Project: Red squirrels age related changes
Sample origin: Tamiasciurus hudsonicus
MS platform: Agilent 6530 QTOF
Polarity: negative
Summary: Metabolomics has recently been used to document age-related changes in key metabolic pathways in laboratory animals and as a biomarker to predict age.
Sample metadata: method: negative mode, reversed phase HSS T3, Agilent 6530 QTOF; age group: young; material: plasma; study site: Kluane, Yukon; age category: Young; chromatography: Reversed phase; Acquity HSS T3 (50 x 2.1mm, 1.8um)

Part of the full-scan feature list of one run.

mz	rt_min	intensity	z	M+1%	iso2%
493.163	18.58	2.4e3	1	30	40
574.242	18.58	2.3e3	-	-	-
535.129	18.58	1.5e3	1	33	-
170.870	18.58	1.2e3	-	-	-
503.190	18.59	6.6e3	1	29	-
972.475	18.59	2.6e3	1	53	26
644.243	18.59	2.2e3	1	54	31
449.174	18.59	2.2e3	-	-	-
573.247	18.59	1.6e3	-	-	-
229.180	18.60	1.7e3	-	-	-
267.115	18.61	1.9e3	1	21	-
219.848	18.62	2.2e3	1	22	60
265.852	18.62	2.0e3	-	-	-
217.865	18.62	2.1e3	-	-	-
201.889	18.62	2.0e3	-	-	-
267.848	18.62	1.2e3	-	-	-
279.867	18.63	1.7e3	-	-	-
637.360	18.64	2.6e3	1	36	16
281.865	18.64	1.3e3	-	-	-
651.336	18.66	4.1e3	1	42	17
215.869	18.66	2.7e3	-	-	-
331.247	18.66	1.4e3	-	-	-
317.212	18.66	1.2e3	-	-	-
215.165	18.67	5.9e3	1	14	-
313.238	18.70	5.4e3	1	20	-
496.235	18.71	6.9e3	-	-	-
564.236	18.72	4.4e3	1	36	37
528.262	18.72	2.6e3	-	-	-
311.223	18.75	1.6e3	-	-	-
531.304	18.76	2.3e3	1	34	45
541.338	18.77	6.2e3	1	31	-
504.253	18.77	4.6e3	1	34	36
345.191	18.77	4.4e3	1	18	-
333.197	18.77	3.4e3	1	24	-
673.322	18.80	2.6e3	1	54	-
207.050	18.82	1.2e3	-	-	-
134.892	18.84	2.3e3	-	-	-
497.280	18.84	2.0e3	-	-	-
134.864	18.84	1.7e3	-	-	-
498.280	18.85	1.3e3	-	-	-
333.207	18.86	4.6e3	1	22	-
351.218	18.86	3.4e3	1	26	-
327.217	18.86	2.9e3	1	20	-
343.249	18.87	3.9e3	1	21	-
373.202	18.87	1.8e3	1	39	-
503.249	18.88	1.4e3	-	-	-
287.611	18.88	1.2e3	-	-	-
503.257	18.89	1.2e3	-	-	-
627.374	18.91	2.8e3	1	43	-
379.213	18.92	1.4e3	-	-	-
635.343	18.93	1.9e3	1	49	-
213.149	18.94	1.6e3	-	-	-
331.248	18.97	2.8e3	1	24	-
646.341	18.98	1.5e3	-	-	-
136.891	18.98	1.2e3	-	-	-
423.167	19.02	2.9e3	1	32	-
266.103	19.03	3.0e3	-	-	-
497.268	19.03	1.5e3	1	48	-
311.222	19.04	3.3e3	1	22	-
639.374	19.05	4.2e3	1	39	-
351.254	19.05	2.1e3	1	33	-
627.285	19.07	1.8e3	-	-	-
609.336	19.08	2.1e3	1	36	-
242.947	19.08	1.9e3	-	-	-
331.249	19.10	4.5e3	1	23	-
371.207	19.11	4.8e3	1	25	-
399.209	19.12	1.2e3	-	-	-
528.259	19.14	1.2e3	-	-	-
179.055	19.16	1.2e3	-	-	-
136.894	19.18	1.1e3	-	-	-
610.265	19.20	2.2e3	1	32	-
271.835	19.20	1.8e3	-	-	-
525.341	19.20	1.2e3	1	40	-
387.285	19.21	1.8e3	1	33	-
343.249	19.22	3.0e3	1	25	-
329.233	19.26	4.9e3	1	21	-
435.207	19.28	1.3e3	-	-	-
239.066	19.28	2.7e3	-	-	-
371.207	19.29	6.7e3	1	20	-
239.069	19.29	2.5e3	-	-	-
233.863	19.29	1.4e3	-	-	-
315.198	19.33	2.9e3	1	23	-
604.328	19.33	1.6e3	-	-	-
331.249	19.33	3.9e3	1	21	-
134.864	19.33	1.6e3	-	-	-
203.886	19.33	1.2e3	-	-	-
277.181	19.34	1.3e3	-	-	-
257.176	19.35	5.6e3	1	20	-
399.211	19.35	1.2e3	-	-	-
452.278	19.38	1.7e3	1	36	45
471.244	19.39	1.9e3	-	-	-
484.289	19.39	1.8e3	1	38	-
219.846	19.39	1.2e3	-	-	-
537.145	19.42	2.5e3	1	34	-
854.529	19.42	1.3e3	-	-	-
875.445	19.43	6.4e3	1	48	16
495.179	19.43	4.7e3	1	23	43
573.193	19.43	2.6e3	1	33	-
399.203	19.43	2.6e3	-	-	-
897.426	19.43	1.5e3	1	59	-
